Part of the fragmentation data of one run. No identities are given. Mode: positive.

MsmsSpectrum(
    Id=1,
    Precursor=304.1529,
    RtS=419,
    moz=np.array([115.053, 128.061, 129.069, 129.101, 130.072, 132.080, 133.064, 155.059, 157.064, 192.102]),
    I=np.array([12, 11, 100, 19, 9, 4, 25, 3, 9, 4])
)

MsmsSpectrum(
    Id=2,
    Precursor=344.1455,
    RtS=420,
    moz=np.array([95.084, 98.057, 105.068, 109.100, 113.104, 114.090, 120.080, 122.058, 129.069, 129.101, 130.072, 130.105, 139.086, 141.100, 142.085, 151.086, 152.088, 154.085, 157.064, 205.135, 257.196, 344.146]),
    I=np.array([14, 10, 10, 16, 12, 27, 14, 15, 22, 100, 16, 10, 14, 10, 19, 77, 15, 32, 11, 9, 32, 51])
)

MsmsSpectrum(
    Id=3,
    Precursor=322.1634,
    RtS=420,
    moz=np.array([115.053, 128.061, 129.068, 129.101, 130.072, 132.080, 133.064, 157.064, 175.075, 192.102]),
    I=np.array([13, 6, 100, 5, 10, 6, 27, 15, 7, 7])
)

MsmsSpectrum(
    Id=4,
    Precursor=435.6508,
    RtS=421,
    moz=np.array([122.058, 129.101, 139.086, 154.085, 155.091, 171.113, 324.289, 340.258, 370.290, 378.962, 379.297, 385.293, 398.283, 422.311, 424.306, 424.980, 428.305, 428.973, 429.308, 432.315, 432.980, 433.978]),
    I=np.array([15, 26, 8, 100, 5, 57, 7, 5, 20, 11, 9, 7, 8, 6, 5, 6, 6, 7, 7, 9, 8, 8])
)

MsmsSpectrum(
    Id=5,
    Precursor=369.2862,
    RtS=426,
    moz=np.array([95.084, 96.079, 97.062, 114.091, 116.106, 122.059, 129.101, 139.085, 147.117, 150.090, 151.086, 154.084, 155.088, 170.154, 177.103, 195.149, 205.099, 224.176, 238.157, 240.173, 257.196, 258.199]),
    I=np.array([16, 7, 6, 5, 6, 30, 100, 11, 5, 6, 9, 41, 9, 7, 6, 7, 7, 6, 6, 8, 17, 8])
)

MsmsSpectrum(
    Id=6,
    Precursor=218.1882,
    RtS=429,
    moz=np.array([95.068, 96.959, 105.067, 109.075, 117.068, 131.058, 131.085, 132.958, 143.956, 144.074, 145.061, 147.058, 158.926, 161.991, 165.102, 188.089, 190.081, 191.083, 192.091, 193.094, 216.077, 218.192]),
    I=np.array([16, 27, 33, 17, 20, 25, 41, 16, 20, 17, 14, 35, 16, 16, 16, 20, 15, 100, 38, 15, 19, 92])
)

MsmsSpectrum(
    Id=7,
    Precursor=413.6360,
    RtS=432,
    moz=np.array([129.101, 130.064, 154.086, 184.169, 205.097, 225.120, 257.195, 335.138, 336.137, 370.656, 371.160, 392.323, 392.822, 400.834, 401.336, 409.840, 410.227, 410.284, 410.344, 410.845, 411.300, 411.988]),
    I=np.array([47, 67, 100, 29, 49, 23, 22, 92, 38, 57, 23, 24, 27, 77, 68, 95, 27, 22, 32, 36, 31, 72])
)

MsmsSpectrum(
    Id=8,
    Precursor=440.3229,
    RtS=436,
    moz=np.array([116.069, 122.059, 129.101, 139.086, 151.084, 154.085, 171.113, 174.054, 374.295, 374.961, 375.296, 415.979, 423.855, 423.969, 424.359, 429.977, 436.317, 436.980, 437.306, 437.975, 438.312, 440.323]),
    I=np.array([15, 15, 40, 13, 12, 100, 87, 10, 11, 43, 26, 10, 26, 12, 11, 14, 13, 12, 13, 12, 10, 52])
)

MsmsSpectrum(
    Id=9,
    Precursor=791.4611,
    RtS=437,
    moz=np.array([116.069, 133.086, 154.086, 159.092, 228.147, 229.154, 244.128, 270.120, 313.137, 330.149, 341.181, 367.133, 368.132, 413.183, 414.188, 431.186, 512.250, 513.253, 530.259, 560.934, 643.345, 683.336]),
    I=np.array([31, 17, 19, 20, 17, 40, 22, 18, 18, 30, 20, 44, 17, 100, 43, 40, 79, 55, 85, 18, 27, 42])
)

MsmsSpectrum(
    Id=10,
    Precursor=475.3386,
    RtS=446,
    moz=np.array([116.069, 129.100, 154.085, 157.064, 171.112, 304.151, 324.290, 374.289, 426.309, 460.311, 460.982, 463.319, 465.666, 469.334, 469.669, 470.005, 471.338, 471.674, 472.006, 472.341, 472.676, 475.339]),
    I=np.array([3, 4, 12, 5, 3, 3, 5, 5, 4, 5, 4, 3, 4, 10, 8, 7, 25, 25, 18, 9, 6, 100])
)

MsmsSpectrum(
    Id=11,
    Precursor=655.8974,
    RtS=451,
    moz=np.array([116.069, 154.085, 171.111, 187.108, 225.123, 243.134, 244.128, 312.135, 314.206, 329.181, 342.201, 343.204, 413.175, 428.252, 455.284, 456.290, 512.254, 568.372, 570.351, 609.969, 610.979, 653.473]),
    I=np.array([32, 20, 28, 23, 48, 29, 19, 19, 45, 92, 100, 17, 20, 25, 66, 25, 14, 34, 18, 28, 20, 33])
)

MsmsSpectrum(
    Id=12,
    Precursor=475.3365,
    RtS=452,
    moz=np.array([116.069, 129.101, 154.085, 171.112, 269.186, 324.288, 379.291, 460.984, 465.332, 465.669, 466.004, 469.335, 469.668, 471.340, 471.675, 472.006, 472.341, 472.675, 473.014, 473.343, 473.667, 475.338]),
    I=np.array([11, 9, 75, 21, 17, 12, 11, 12, 10, 12, 18, 10, 14, 69, 70, 51, 31, 40, 20, 22, 11, 100])
)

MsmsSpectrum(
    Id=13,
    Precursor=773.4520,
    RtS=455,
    moz=np.array([126.053, 130.064, 159.092, 187.087, 245.185, 253.097, 270.124, 278.113, 312.134, 313.137, 369.156, 395.171, 396.174, 413.182, 414.185, 494.239, 495.243, 512.250, 513.253, 552.243, 625.334, 665.325]),
    I=np.array([5, 7, 37, 5, 6, 5, 11, 16, 36, 7, 6, 81, 19, 33, 5, 100, 28, 51, 14, 5, 15, 15])
)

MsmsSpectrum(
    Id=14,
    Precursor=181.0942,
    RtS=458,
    moz=np.array([95.971, 97.967, 98.954, 99.929, 101.949, 113.961, 114.961, 115.054, 116.948, 116.970, 117.979, 118.940, 120.080, 126.966, 127.974, 128.937, 130.068, 138.081, 142.060, 151.045, 155.055, 155.074]),
    I=np.array([18, 100, 13, 12, 25, 27, 12, 32, 12, 19, 20, 15, 21, 21, 16, 19, 12, 13, 11, 14, 11, 13])
)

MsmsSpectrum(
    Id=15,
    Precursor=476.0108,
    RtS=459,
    moz=np.array([116.068, 140.068, 151.086, 154.086, 157.063, 171.114, 304.156, 374.963, 426.980, 446.316, 460.985, 461.318, 469.334, 469.670, 470.005, 470.341, 470.677, 472.677, 473.343, 474.008, 474.333, 476.010]),
    I=np.array([5, 4, 4, 29, 7, 9, 4, 5, 6, 4, 5, 8, 5, 4, 12, 11, 8, 6, 12, 7, 5, 100])
)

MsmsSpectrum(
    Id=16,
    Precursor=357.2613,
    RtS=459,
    moz=np.array([116.106, 122.058, 129.069, 129.101, 151.086, 154.085, 157.064, 158.069, 174.091, 225.196, 253.193, 257.197, 316.237, 343.282, 346.910, 348.251, 352.242, 352.757, 353.009, 353.258, 355.276, 357.262]),
    I=np.array([28, 24, 28, 73, 23, 100, 72, 12, 43, 16, 12, 33, 12, 14, 20, 16, 12, 44, 32, 23, 13, 30])
)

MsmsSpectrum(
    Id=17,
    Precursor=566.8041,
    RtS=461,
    moz=np.array([116.070, 133.059, 133.085, 154.085, 171.112, 177.112, 183.151, 213.087, 230.113, 231.116, 251.175, 269.185, 270.188, 295.162, 365.217, 392.217, 395.709, 396.214, 425.179, 494.274, 522.271, 539.287]),
    I=np.array([6, 4, 6, 22, 4, 3, 4, 7, 100, 9, 4, 14, 3, 8, 4, 9, 3, 4, 4, 7, 7, 3])
)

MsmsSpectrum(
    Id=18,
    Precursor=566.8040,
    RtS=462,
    moz=np.array([116.069, 122.059, 129.101, 133.085, 154.084, 155.086, 171.112, 183.149, 197.092, 213.085, 227.118, 230.113, 243.112, 251.174, 269.184, 271.108, 295.161, 312.133, 365.215, 425.180, 494.276, 522.274]),
    I=np.array([11, 13, 17, 10, 47, 9, 7, 19, 9, 17, 11, 100, 10, 11, 16, 9, 13, 12, 8, 7, 9, 9])
)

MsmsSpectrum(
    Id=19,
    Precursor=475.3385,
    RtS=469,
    moz=np.array([129.101, 142.086, 154.085, 155.089, 171.112, 269.185, 340.258, 392.253, 453.345, 462.000, 463.324, 469.337, 469.668, 471.338, 471.674, 472.009, 472.336, 472.677, 472.832, 473.011, 473.337, 475.339]),
    I=np.array([12, 9, 100, 9, 29, 10, 31, 10, 16, 11, 10, 12, 13, 22, 16, 9, 37, 35, 11, 16, 18, 67])
)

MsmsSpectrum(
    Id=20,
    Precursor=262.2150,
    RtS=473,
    moz=np.array([95.060, 95.084, 101.104, 109.073, 117.070, 121.098, 130.062, 131.084, 136.074, 137.070, 144.081, 152.065, 163.149, 165.066, 172.075, 175.093, 183.090, 192.092, 197.143, 212.242, 230.202, 244.209]),
    I=np.array([22, 31, 23, 19, 35, 21, 19, 40, 31, 100, 83, 18, 26, 45, 21, 19, 67, 20, 19, 22, 22, 41])
)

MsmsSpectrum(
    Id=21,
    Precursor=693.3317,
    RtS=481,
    moz=np.array([102.067, 124.078, 133.085, 146.094, 147.102, 154.087, 177.111, 187.108, 191.128, 197.126, 253.154, 358.161, 359.169, 365.275, 366.074, 384.245, 443.220, 510.282, 630.339, 688.888, 689.871, 690.375]),
    I=np.array([14, 30, 52, 16, 10, 15, 38, 12, 14, 18, 14, 100, 16, 23, 11, 12, 26, 10, 14, 10, 15, 11])
)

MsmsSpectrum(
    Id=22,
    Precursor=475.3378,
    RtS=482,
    moz=np.array([116.069, 122.058, 124.079, 129.101, 154.085, 155.089, 171.113, 177.111, 227.177, 269.184, 324.290, 340.258, 398.281, 462.666, 470.008, 472.007, 472.343, 472.674, 473.013, 473.347, 473.682, 475.339]),
    I=np.array([5, 7, 6, 8, 100, 5, 20, 5, 5, 10, 6, 10, 6, 6, 6, 6, 12, 13, 33, 20, 12, 23])
)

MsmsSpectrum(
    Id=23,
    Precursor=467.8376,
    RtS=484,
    moz=np.array([122.058, 142.085, 154.085, 155.088, 171.113, 196.133, 199.180, 227.175, 269.186, 327.241, 340.259, 341.263, 394.274, 448.292, 453.342, 454.346]),
    I=np.array([12, 5, 100, 8, 4, 4, 5, 11, 19, 4, 53, 10, 6, 5, 33, 7])
)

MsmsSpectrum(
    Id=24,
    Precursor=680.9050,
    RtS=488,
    moz=np.array([102.066, 124.078, 129.088, 131.087, 133.085, 143.115, 146.092, 168.107, 177.112, 187.109, 199.124, 235.153, 253.154, 267.172, 271.164, 329.184, 351.163, 370.234, 384.247, 483.317, 581.350, 680.907]),
    I=np.array([35, 43, 22, 17, 100, 17, 32, 32, 72, 35, 17, 18, 44, 17, 28, 27, 25, 39, 27, 37, 17, 92])
)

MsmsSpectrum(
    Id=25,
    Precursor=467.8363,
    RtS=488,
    moz=np.array([114.089, 116.069, 122.059, 129.069, 129.101, 139.086, 141.109, 151.086, 154.085, 155.088, 157.064, 171.112, 196.133, 199.181, 227.176, 257.197, 269.185, 327.240, 340.260, 341.261, 409.296, 453.344]),
    I=np.array([7, 9, 34, 4, 19, 4, 4, 4, 100, 12, 4, 9, 7, 4, 9, 5, 6, 4, 19, 4, 4, 10])
)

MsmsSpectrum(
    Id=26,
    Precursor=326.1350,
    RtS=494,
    moz=np.array([95.083, 105.067, 115.053, 119.988, 122.060, 129.068, 129.101, 129.137, 130.071, 132.079, 133.063, 134.066, 145.099, 154.083, 157.065, 158.068, 209.166, 250.255, 306.218, 310.244, 311.237, 326.135]),
    I=np.array([44, 14, 28, 15, 14, 100, 31, 22, 93, 21, 49, 27, 13, 15, 16, 29, 47, 13, 14, 16, 13, 69])
)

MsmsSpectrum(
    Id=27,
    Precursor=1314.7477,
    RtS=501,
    moz=np.array([329.182, 370.242, 428.247, 455.283, 483.315, 497.341, 541.328, 657.216, 679.438, 689.388, 708.394, 736.675, 743.434, 839.517, 992.739, 1011.635, 1051.659, 1277.738, 1293.769, 1312.754, 1313.147, 1314.748]),
    I=np.array([6, 2, 4, 1, 3, 2, 2, 1, 2, 1, 1, 1, 1, 2, 2, 1, 2, 2, 3, 1, 1, 100])
)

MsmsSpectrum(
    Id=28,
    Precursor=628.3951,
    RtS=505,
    moz=np.array([102.066, 103.074, 109.074, 124.079, 129.090, 131.069, 131.087, 133.085, 146.093, 147.100, 153.101, 168.106, 175.116, 177.112, 191.128, 197.128, 221.137, 235.154, 267.171, 285.180, 384.249, 497.332]),
    I=np.array([26, 12, 21, 29, 22, 14, 38, 100, 25, 19, 23, 24, 13, 65, 14, 14, 19, 16, 19, 24, 42, 22])
)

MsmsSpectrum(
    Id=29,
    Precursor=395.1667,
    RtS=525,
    moz=np.array([97.065, 98.058, 119.084, 122.058, 129.101, 142.084, 146.094, 149.024, 154.085, 159.092, 195.061, 200.039, 223.093, 268.238, 281.099, 309.131, 310.129, 328.667, 340.252, 344.909, 350.657, 395.167]),
    I=np.array([3, 2, 4, 2, 9, 3, 2, 3, 4, 2, 11, 2, 13, 2, 13, 25, 2, 2, 2, 2, 2, 100])
)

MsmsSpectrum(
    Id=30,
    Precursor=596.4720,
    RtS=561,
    moz=np.array([102.066, 103.074, 109.074, 116.083, 123.057, 124.080, 131.089, 133.085, 146.091, 154.083, 177.113, 191.129, 196.133, 197.127, 235.153, 241.808, 279.177, 340.258, 414.898, 458.209, 462.318, 510.711]),
    I=np.array([67, 44, 20, 24, 22, 34, 50, 100, 28, 29, 25, 33, 31, 26, 33, 27, 25, 26, 23, 28, 33, 23])
)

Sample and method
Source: Xenorhabdus
Instrument: impact
Study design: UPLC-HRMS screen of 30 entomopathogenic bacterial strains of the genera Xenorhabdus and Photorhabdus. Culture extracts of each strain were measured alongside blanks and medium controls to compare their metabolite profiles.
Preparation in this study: Bacterial culture extracts analysed by UPLC-HRMS on a Bruker impact QTOF instrument.
Study: Xenorhabdus Photorhabdus GoetheUni
MassIVE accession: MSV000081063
